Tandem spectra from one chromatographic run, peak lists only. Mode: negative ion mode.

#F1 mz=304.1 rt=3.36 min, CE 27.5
#mz|Rel. Int.
99.0|2
172.9|3
226.2|3
260.1|100

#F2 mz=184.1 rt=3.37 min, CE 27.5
#mz|Rel. Int.
57.0|3
69.1|15
73.1|6
86.9|5
89.0|49
91.7|4
93.0|7
96.8|15
100.9|20
108.9|18
113.0|3
114.0|2
121.0|6
123.0|13
125.0|13
126.1|9
137.0|11
139.0|100
140.2|13
141.1|11
147.2|4
151.0|6
153.0|8
155.0|9
156.2|2
164.1|4
165.1|72
166.0|12
166.9|7
168.1|4
169.0|6
184.4|5

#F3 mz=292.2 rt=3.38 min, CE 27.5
#mz|Rel. Int.
91.0|5
178.0|27
187.1|7
205.1|100
206.1|7
230.1|15
231.3|2
248.1|4
249.2|3
274.1|65
275.2|4

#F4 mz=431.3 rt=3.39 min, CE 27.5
#mz|Rel. Int.
165.0|4
182.0|3
241.1|11
243.3|6
273.2|29
274.2|4
275.2|18
276.3|5
285.2|3
287.2|8
290.1|8
305.3|42
306.2|6
317.1|6
318.2|4
319.2|94
320.1|13
334.2|5
336.2|2
337.2|3
349.2|100
350.4|33
351.2|89
352.3|13
355.3|7
356.3|4
368.3|3
386.4|7
387.3|3
412.4|14
413.4|8
414.2|5
416.4|2

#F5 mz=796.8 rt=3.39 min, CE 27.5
#mz|Rel. Int.
686.3|6
709.8|5
746.7|4
752.6|100
753.6|4
764.4|3
772.5|6
773.2|2
775.7|2
777.4|5
779.0|30
780.0|7
784.6|98
785.2|66
786.7|8

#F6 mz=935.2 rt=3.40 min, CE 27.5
#mz|Rel. Int.
539.3|94
540.3|29
541.3|8
557.3|9
619.2|52
620.2|14
621.2|3
637.3|100
638.2|30
639.3|5
655.4|3
857.8|7
866.3|2
903.9|2
904.7|3
915.7|3
917.2|54
918.1|12
918.8|3
924.5|4
926.0|40

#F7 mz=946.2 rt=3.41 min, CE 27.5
#mz|Rel. Int.
384.0|2
539.2|10
540.3|2
561.2|29
562.3|15
579.4|2
641.3|6
659.2|100
660.3|24
661.4|7
671.4|4
676.3|2
677.3|6
680.7|3
695.5|3
799.5|2
809.3|5
818.5|4
833.9|3
868.7|4
894.0|4
913.6|4
914.4|5
915.4|10
922.8|2
924.1|2
926.5|4
927.1|2
928.3|7
929.2|7
929.8|2
934.2|2
935.6|8
937.1|3

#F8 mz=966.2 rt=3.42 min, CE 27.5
#mz|Rel. Int.
539.2|37
540.3|9
601.1|17
603.2|11
604.2|7
619.2|16
636.1|7
637.3|48
638.3|15
658.6|7
675.4|11
692.6|14
699.2|100
700.3|38
701.2|38
702.2|9
856.0|10
863.6|9
866.4|14
867.3|16
874.8|8
888.5|29
889.3|31
897.5|8
913.9|9
922.3|7
935.1|30
936.0|26
942.0|7
943.4|19
944.4|10
947.4|19
948.3|17
949.3|30
956.3|13
957.3|24

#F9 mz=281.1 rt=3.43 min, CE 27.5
#mz|Rel. Int.
219.1|3
263.2|100

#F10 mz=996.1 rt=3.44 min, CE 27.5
#mz|Rel. Int.
784.0|2
844.2|5
844.9|3
858.1|3
878.6|5
879.5|2
881.8|3
883.7|4
887.8|11
896.8|4
936.0|5
942.2|9
948.2|5
951.0|26
952.1|3
955.7|2
957.1|42
963.3|5
964.9|15
966.2|100
967.1|11
972.0|47
972.6|90
974.2|3
977.7|14
978.5|14
979.7|2
981.1|74

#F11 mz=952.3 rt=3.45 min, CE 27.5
#mz|Rel. Int.
730.5|3
853.3|2
892.1|5
898.3|7
899.1|3
904.1|3
907.2|23
908.0|5
912.9|14
913.6|22
919.1|6
920.2|3
921.8|41
922.5|58
928.2|100
929.0|27
930.5|2
934.1|13
935.0|3
937.0|79
937.9|13

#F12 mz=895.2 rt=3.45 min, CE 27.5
#mz|Rel. Int.
783.1|6
796.0|3
834.9|2
841.2|6
847.2|3
850.1|23
856.2|25
857.0|2
862.2|7
865.2|89
866.0|10
870.9|46
871.5|49
872.8|3
877.0|5
877.6|5
880.1|100
881.0|4

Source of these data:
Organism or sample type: Rattus norvegicus
Acquired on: Thermo Q Exactive Orbitrap
Sample: method: negative mode, reversed phase C18-PFP; material: brain tissue; chromatography: Reversed phase; ACE Excel 2 C18-PFP (100 x 2.1mm, 2um)
Study: Cocaine administration and withdrawal
